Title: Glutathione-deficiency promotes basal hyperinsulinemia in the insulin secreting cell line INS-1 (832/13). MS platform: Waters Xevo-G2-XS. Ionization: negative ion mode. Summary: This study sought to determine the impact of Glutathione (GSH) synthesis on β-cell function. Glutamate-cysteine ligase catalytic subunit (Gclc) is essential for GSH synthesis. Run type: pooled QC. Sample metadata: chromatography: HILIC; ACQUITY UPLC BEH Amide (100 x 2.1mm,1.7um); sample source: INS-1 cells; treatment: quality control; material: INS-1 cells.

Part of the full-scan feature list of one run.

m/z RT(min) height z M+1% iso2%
883.536 2.87 3.0e6 1 46 -
162.042 2.87 1.2e6 1 5 -
911.566 2.87 1.1e5 1 36 15
883.837 2.87 1.5e5 1 9 -
885.849 2.87 1.1e5 1 6 -
885.550 2.88 2.7e6 1 43 10
524.278 2.88 3.5e5 1 21 26
528.291 2.88 2.5e5 1 20 -
881.520 2.89 4.4e5 1 44 -
500.279 2.90 5.2e5 1 20 10
857.521 2.91 1.8e6 1 39 -
478.292 2.94 4.1e5 1 17 -
198.954 2.95 1.3e5 - - -
508.339 2.97 1.4e5 1 21 3
558.329 2.97 1.8e5 1 21 24
833.520 2.98 1.4e5 - - -
556.315 2.98 2.2e5 1 21 -
506.324 2.98 2.1e5 1 22 -
452.277 2.98 1.5e5 1 19 3
530.300 3.02 3.2e5 1 19 29
480.308 3.02 3.2e5 1 18 3
834.528 3.06 3.8e5 - - -
139.985 3.07 2.4e6 - - -
141.981 3.07 2.3e5 1 3 1
836.544 3.08 1.8e5 1 36 20
835.532 3.08 1.7e5 - - -
302.957 3.08 1.1e5 1 7 15
909.552 3.13 1.8e5 1 46 -
885.552 3.13 2.9e6 1 53 13
883.536 3.13 2.3e6 1 45 -
885.850 3.13 1.5e5 1 9 -
883.838 3.13 1.2e5 1 8 -
881.520 3.14 3.2e5 1 41 -
857.521 3.15 1.6e6 1 39 17
833.518 3.19 1.7e5 - - -
298.070 3.20 1.7e5 - - -
352.131 3.29 1.1e5 1 17 3
267.073 3.34 3.1e5 1 9 -
448.307 3.36 8.1e5 1 23 3
240.193 3.37 1.6e5 - - -
314.208 3.39 2.0e5 1 14 3
166.017 3.40 1.1e6 1 3 3
196.028 3.40 1.9e5 - - -
152.001 3.40 7.4e5 1 4 3
245.060 3.40 4.9e5 1 8 -
289.151 3.40 3.8e5 - - -
279.101 3.40 3.0e5 1 9 -
288.146 3.40 2.3e5 - - -
258.922 3.42 2.0e5 - - -
443.256 3.44 1.1e5 1 22 32
190.037 3.53 6.1e5 - - -
241.121 3.53 1.4e5 - - -
252.156 3.54 9.6e5 - - -
251.152 3.54 4.4e5 - - -
134.046 3.54 1.8e5 1 5 -
212.074 3.61 6.0e5 1 9 -
263.106 3.74 1.0e6 1 9 3
245.060 3.76 2.9e5 1 8 3
526.165 3.94 3.2e5 1 23 6
164.072 3.98 3.4e6 1 14 1
147.044 3.98 5.1e5 1 7 1
203.082 4.02 1.4e6 1 9 1
130.088 4.08 2.6e6 1 11 1
283.163 4.24 1.7e5 1 12 -
130.088 4.24 2.6e6 1 9 1
299.138 4.25 2.9e6 1 17 9
637.240 4.26 3.0e5 1 19 20
552.150 4.26 1.1e5 1 17 19
214.049 4.27 2.3e5 1 6 6
566.167 4.27 1.8e5 1 17 19
228.063 4.28 7.5e5 1 7 6
424.017 4.30 1.6e5 1 10 19
521.993 4.30 1.2e5 1 11 24
218.103 4.33 1.4e5 1 7 1
142.973 4.35 2.8e5 - - -
338.928 4.36 7.9e5 1 5 17
436.906 4.36 5.2e5 1 6 23
632.860 4.36 3.2e5 1 9 39
534.882 4.36 2.2e5 1 9 33
730.838 4.36 1.5e5 1 12 48
240.952 4.36 1.4e5 1 5 14
352.946 4.37 3.0e6 1 6 19
156.991 4.37 2.0e6 1 3 6
450.922 4.37 2.0e6 1 6 25
254.967 4.37 9.6e5 1 5 12
646.875 4.37 7.8e5 1 9 39
548.898 4.37 7.4e5 1 8 30
744.853 4.37 3.0e5 1 12 48
842.832 4.37 1.3e5 1 15 59
246.020 4.40 3.1e5 1 7 10
441.975 4.40 1.1e5 1 9 21
148.043 4.41 4.4e5 1 5 -
335.050 4.43 4.3e5 1 9 12
317.093 4.43 1.2e5 1 12 -
134.046 4.46 1.4e5 1 5 -
367.106 4.58 4.7e5 1 12 -
124.008 4.62 2.6e6 - - -
288.974 4.62 1.6e5 1 4 4
126.003 4.62 1.4e5 1 2 1
79.956 4.62 1.2e5 - - -
286.979 4.62 1.2e6 - - -
156.989 4.64 1.2e5 1 4 7
279.043 4.65 3.6e5 - - -
271.107 4.65 1.9e6 1 8 6
214.049 4.65 2.0e5 1 8 7
116.071 4.66 1.7e6 1 4 -
335.102 4.67 3.4e5 1 11 6
343.038 4.68 2.8e5 1 10 10
218.022 4.68 1.6e5 - - -
278.042 4.68 1.4e5 - - -
180.066 4.68 2.5e6 1 11 1
399.097 4.68 1.4e6 1 15 6
437.051 4.68 2.1e5 1 15 12
179.056 4.68 1.2e5 - - -
360.129 4.70 4.1e5 1 12 2
221.095 4.73 2.0e5 1 7 -
383.064 4.75 1.4e5 - - -
367.106 4.76 2.1e6 1 11 2
366.111 4.76 4.6e5 - - -
259.119 4.76 4.1e5 1 11 1
326.126 4.77 6.8e5 1 12 2
282.134 4.77 2.1e5 1 12 -
206.081 4.77 1.8e5 1 10 -
308.097 4.78 1.4e5 1 10 2
307.084 4.78 1.2e5 - - -
128.148 4.81 3.7e5 - - -
129.037 4.81 2.8e5 1 9 1
295.034 4.81 2.6e5 1 8 6
279.060 4.81 1.2e6 1 8 1
388.117 4.85 3.8e5 1 10 4
513.147 4.86 3.8e5 - - -
530.240 4.86 2.0e5 1 16 5
237.254 4.88 6.1e6 - - -
237.075 4.89 2.8e6 - - -
237.447 4.89 1.6e6 - - -
241.888 4.89 1.5e5 - - -
239.378 4.89 1.1e5 - - -
238.100 4.90 4.9e6 - - -
239.093 4.90 3.9e6 - - -
238.249 4.90 1.5e6 - - -
240.092 4.90 9.0e5 - - -
239.236 4.90 6.1e5 - - -
240.228 4.90 2.5e5 - - -
241.089 4.90 2.5e5 - - -
475.189 4.90 1.1e6 1 16 8
302.039 4.92 2.0e5 1 7 7
530.240 4.93 1.7e5 1 17 6
237.097 4.94 5.1e6 - - -
497.177 4.94 5.1e6 1 43 30
497.397 4.94 7.9e5 1 16 1
757.254 4.94 5.7e5 1 21 13
1017.337 4.94 4.1e5 1 33 22
497.685 4.94 2.1e5 1 51 -
498.791 4.94 1.3e5 - - -
579.176 4.94 3.2e5 1 16 8
839.259 4.94 1.3e5 1 25 16
552.222 4.94 1.1e5 1 18 -
319.095 4.95 3.3e6 1 11 4
401.097 4.95 6.8e5 1 10 4
661.180 4.95 2.6e5 1 17 9
743.183 4.95 1.7e5 1 20 10
483.100 4.95 8.1e5 1 10 4
565.103 4.95 7.5e5 1 12 5
647.108 4.96 4.3e5 1 15 6
729.112 4.96 2.9e5 1 16 7
811.115 4.96 2.2e5 1 21 8
127.001 4.96 2.1e5 1 3 -
893.120 4.97 1.5e5 1 23 10
724.984 4.97 1.1e5 1 14 5
141.016 4.98 2.8e6 - - -
970.996 4.99 1.7e5 1 20 -
209.004 4.99 1.9e5 - - -
373.011 5.00 1.3e6 1 6 2
291.007 5.00 8.8e5 1 6 1
1053.002 5.00 1.6e5 1 19 8
456.016 5.03 1.1e5 - - -
223.020 5.03 1.7e6 1 5 -
305.342 5.03 1.3e5 - - -
455.014 5.04 1.5e6 - - -
687.008 5.04 4.0e5 - - -
605.003 5.04 3.3e5 1 11 3
523.001 5.04 2.4e5 - - -
769.013 5.04 2.2e5 1 12 5
933.019 5.04 1.4e5 - - -
440.997 5.04 1.3e5 - - -
1135.003 5.04 1.3e5 1 25 -
619.273 5.04 1.1e5 - - -
1015.024 5.04 1.1e5 1 24 7
701.290 5.04 1.1e5 - - -
619.018 5.07 3.0e6 - - -
537.018 5.07 2.3e6 1 8 -
702.027 5.07 3.1e5 - - -
851.015 5.07 1.6e5 - - -
387.226 5.11 5.0e5 - - -
469.528 5.11 1.2e5 - - -
305.025 5.12 6.5e6 - - -
388.031 5.12 6.8e5 - - -
784.031 5.12 1.9e5 - - -
387.386 5.12 1.8e5 - - -
1149.021 5.13 3.5e5 - - -
